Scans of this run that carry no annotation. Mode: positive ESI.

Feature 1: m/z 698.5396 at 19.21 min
       m/e Height (%)
  138.0218         22
  156.0322        100
  158.0292          4
  402.2671         26
  420.2771         12
  434.2921          4
  698.5380         13

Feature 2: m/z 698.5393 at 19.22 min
       m/e Height (%)
  138.0218         20
  156.0322        100
  158.0283          4
  402.2669         27
  420.2776         15
  434.2930          5
  698.5369         14

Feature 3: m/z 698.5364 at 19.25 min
       m/e Height (%)
  156.0321        100
  402.2666         31
  420.2771         17
  434.2937          5
  698.5374         15

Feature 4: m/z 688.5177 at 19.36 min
       m/e Height (%)
   95.0852          2
  156.0326        100
  158.0294          4
  392.2469         30
  410.2576         24
  688.5191         16

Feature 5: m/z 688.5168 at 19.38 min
       m/e Height (%)
   83.0860          2
  156.0325        100
  392.2469         31
  410.2587         23
  688.5175         19

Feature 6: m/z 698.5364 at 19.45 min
       m/e Height (%)
  156.0323        100
  402.2671         29
  420.2783         16
  434.2932          6
  698.5383         19

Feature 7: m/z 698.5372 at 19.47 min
       m/e Height (%)
  156.0322        100
  402.2675         28
  420.2785         15
  434.2928          6
  698.5400         16

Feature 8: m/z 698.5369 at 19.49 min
       m/e Height (%)
  156.0323        100
  402.2672         27
  420.2786         14
  434.2926          5
  698.5361         15

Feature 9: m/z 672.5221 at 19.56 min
       m/e Height (%)
  156.0324        100
  376.2523         33
  394.2629         19
  434.2949          7
  672.5227         14

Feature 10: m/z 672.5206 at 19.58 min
       m/e Height (%)
  156.0322        100
  376.2516         35
  394.2611         19
  434.2928          6
  672.5217         13

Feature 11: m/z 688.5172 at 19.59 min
       m/e Height (%)
  156.0324        100
  279.2693          4
  392.2465         31
  410.2576         23
  688.5183         20

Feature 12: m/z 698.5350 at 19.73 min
       m/e Height (%)
  156.0323        100
  402.2677         27
  420.2782         16
  698.5383         15

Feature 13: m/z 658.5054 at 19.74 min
       m/e Height (%)
  156.0322        100
  376.2516         36
  394.2617         22
  658.5066          9

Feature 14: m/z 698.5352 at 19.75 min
       m/e Height (%)
   95.0856          2
  156.0324        100
  402.2671         22
  420.2779         10
  698.5383         11

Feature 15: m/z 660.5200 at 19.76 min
       m/e Height (%)
  156.0323        100
  376.2516         33
  394.2625         25
  422.2944          6
  660.5204          4

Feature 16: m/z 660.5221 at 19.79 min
       m/e Height (%)
  156.0323        100
  376.2520         33
  394.2624         20
  422.2922          8
  660.5220          4

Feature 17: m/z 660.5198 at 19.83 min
       m/e Height (%)
  156.0322        100
  376.2520         32
  394.2626         25
  422.2938          7
  660.5233          6

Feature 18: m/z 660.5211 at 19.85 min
       m/e Height (%)
  156.0323        100
  376.2515         36
  394.2621         24
  422.2936          7
  658.5089          2
  660.5222          6

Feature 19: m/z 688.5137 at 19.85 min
       m/e Height (%)
   95.0856          3
  156.0322        100
  158.0302          6
  376.2527          5
  392.2467         24
  410.2567         17
  686.5388          6
  688.5182         13

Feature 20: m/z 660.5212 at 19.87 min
       m/e Height (%)
  156.0323        100
  376.2516         32
  394.2623         25
  422.2933          8
  660.5216          6

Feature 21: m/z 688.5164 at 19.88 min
       m/e Height (%)
   95.0849          2
  156.0322        100
  158.0284          5
  376.2504          4
  392.2468         16
  402.2675          4
  410.2569         15
  686.5366          5
  688.5185         11

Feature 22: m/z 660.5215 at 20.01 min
       m/e Height (%)
  156.0324        100
  376.2519         31
  394.2627         26
  422.2927          7
  660.5229          5

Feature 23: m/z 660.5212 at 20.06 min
       m/e Height (%)
  156.0324        100
  376.2525         29
  394.2621         23
  422.2927          8
  660.5229          5

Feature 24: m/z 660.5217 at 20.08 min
       m/e Height (%)
  156.0323        100
  376.2522         29
  394.2623         21
  422.2947          5
  660.5199          4

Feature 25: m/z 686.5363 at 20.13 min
       m/e Height (%)
   95.0854          2
  156.0321        100
  392.2473          7
  402.2676         11
  404.2822          5
  420.2766          8
  422.2928          5
  686.5387         10

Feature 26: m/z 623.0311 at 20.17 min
       m/e Height (%)
  331.9536         19
  393.9699         34
  413.9766         22
  415.9721         17
  455.9875         27
  475.9927         28
  477.9890         39
  540.0059         71
  558.0170         26
  623.0318        100

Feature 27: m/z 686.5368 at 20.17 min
       m/e Height (%)
  156.0322        100
  392.2464          8
  402.2664         12
  404.2823          4
  410.2567          7
  686.5381         11

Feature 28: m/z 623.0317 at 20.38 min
       m/e Height (%)
  331.9535         20
  393.9699         34
  413.9775         22
  415.9728         17
  455.9869         26
  475.9936         29
  477.9896         40
  540.0062         77
  558.0172         28
  623.0319        100

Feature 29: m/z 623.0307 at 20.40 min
       m/e Height (%)
  331.9537         28
  393.9707         49
  413.9767         31
  415.9721         24
  455.9875         36
  475.9937         41
  477.9895         53
  540.0064        100
  558.0170         38
  623.0316         81

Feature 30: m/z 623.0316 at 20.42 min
       m/e Height (%)
  331.9536         26
  393.9703         47
  413.9769         31
  415.9723         24
  455.9870         35
  475.9936         41
  477.9890         55
  540.0061        100
  558.0161         36
  623.0318         90

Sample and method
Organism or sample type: Ruegeria
Instrument: impact II
Preparation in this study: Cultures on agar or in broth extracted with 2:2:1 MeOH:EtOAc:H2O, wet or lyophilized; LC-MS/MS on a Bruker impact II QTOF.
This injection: extract: Lyophilized; medium: agar; strain: Ofav3-42
Data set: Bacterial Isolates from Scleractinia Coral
